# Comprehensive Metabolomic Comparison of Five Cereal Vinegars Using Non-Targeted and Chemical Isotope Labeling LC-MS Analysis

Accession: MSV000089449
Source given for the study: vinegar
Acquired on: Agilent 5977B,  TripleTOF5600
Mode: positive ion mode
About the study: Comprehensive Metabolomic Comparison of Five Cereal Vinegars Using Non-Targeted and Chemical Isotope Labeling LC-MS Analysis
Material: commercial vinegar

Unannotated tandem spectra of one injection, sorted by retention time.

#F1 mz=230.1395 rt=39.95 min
      质荷比    相对强度 %
  69.0334        11
  83.0682        47
  86.0569         6
  86.0641        19
 107.0633        11
 124.0886        73
 148.0845       100
 149.0837        38
 189.1062        28
 194.0814        10

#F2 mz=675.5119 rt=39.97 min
      质荷比    相对强度 %
 675.4231        30
 675.4625        20
 675.4893        20
 675.5138       100
 675.5419        20
 675.5681        13
 675.5898         3

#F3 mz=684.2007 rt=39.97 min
      质荷比    相对强度 %
  73.0499         5
 147.0579         2
 147.0675         4
 189.0229         2
 207.0319        15
 221.0817        20
 250.9716         2
 265.0182         2
 266.9866         4
 281.0517        19
 324.9945        13
 341.0185        66
 355.0703        30
 400.9717         3
 400.9920        12
 429.0883        67
 489.0527         3
 684.1971       100

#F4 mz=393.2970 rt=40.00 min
      质荷比    相对强度 %
 149.0213        11
 150.0240         3
 281.1551         8
 393.2978       100

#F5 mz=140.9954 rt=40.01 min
      质荷比    相对强度 %
  54.9382         5
  55.9498        10
  57.9371       100
  58.9444         7
  58.9527         8
  59.9353        19
  72.0810         4
  84.9460        11
  85.9411         6
  95.0835         4
  98.9617        53
  98.9778         7
 100.9539         4

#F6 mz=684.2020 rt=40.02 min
      质荷比    相对强度 %
  73.0491        10
 147.0620        19
 207.0243        20
 221.0831        27
 266.9985        22
 281.0534        10
 324.9694         3
 324.9932        16
 326.9555         2
 341.0205       100
 355.0709        46
 400.9885        12
 429.0765        41
 429.0970        35
 475.0092         5
 489.0462        11
 684.1960        84

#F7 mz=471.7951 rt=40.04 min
      质荷比    相对强度 %
 218.8587         5
 224.8705        15
 256.8904        16
 273.7894        16
 274.8017        63
 318.7905        12
 363.7853        91
 408.7806       100

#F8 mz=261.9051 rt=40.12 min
      质荷比    相对强度 %
  56.9645         9
  57.9352         2
  84.9608       100
  86.9535         6
  98.9765         3
 123.8992        14
 139.8904         7
 145.8531        28
 174.8563        21
 176.8844         6
 202.8823        18
 220.8611        28
 220.9365        14

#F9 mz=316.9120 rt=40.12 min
      质荷比    相对强度 %
  56.9660        16
  84.9606        59
 139.8845         9
 140.9154        35
 140.9241        15
 156.8892        31
 160.8864       100
 170.9273        24
 186.9083        12
 190.8422         9
 190.8936        32
 201.9140        20
 214.9160        50
 215.9259        16
 230.8888        30
 230.8997        23
 234.8799        35
 234.8987        40

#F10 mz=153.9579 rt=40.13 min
      质荷比    相对强度 %
  51.9421        29
  56.9655        16
  57.9421        13
  67.9362       100
  68.9436        60
  71.9328        42
  71.9528        29
  74.9309        11
  81.0691         6
  82.9827        12
  84.9399        20
  84.9617        41
  94.8981        29
  97.0668        13

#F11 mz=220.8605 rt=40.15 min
      质荷比    相对强度 %
  56.9674        26
  59.9334         7
  67.0539        10
  72.9384         4
  84.9608       100
 156.8862        16

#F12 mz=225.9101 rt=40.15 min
      质荷比    相对强度 %
  56.9678        37
  57.9340        10
  84.9591        20
  98.9618        23
 114.9549         2
 139.9646         7
 140.8936        11
 143.9368         5
 143.9622         5
 156.8890       100
 184.8838        62
 184.9116         5
 194.0067         3
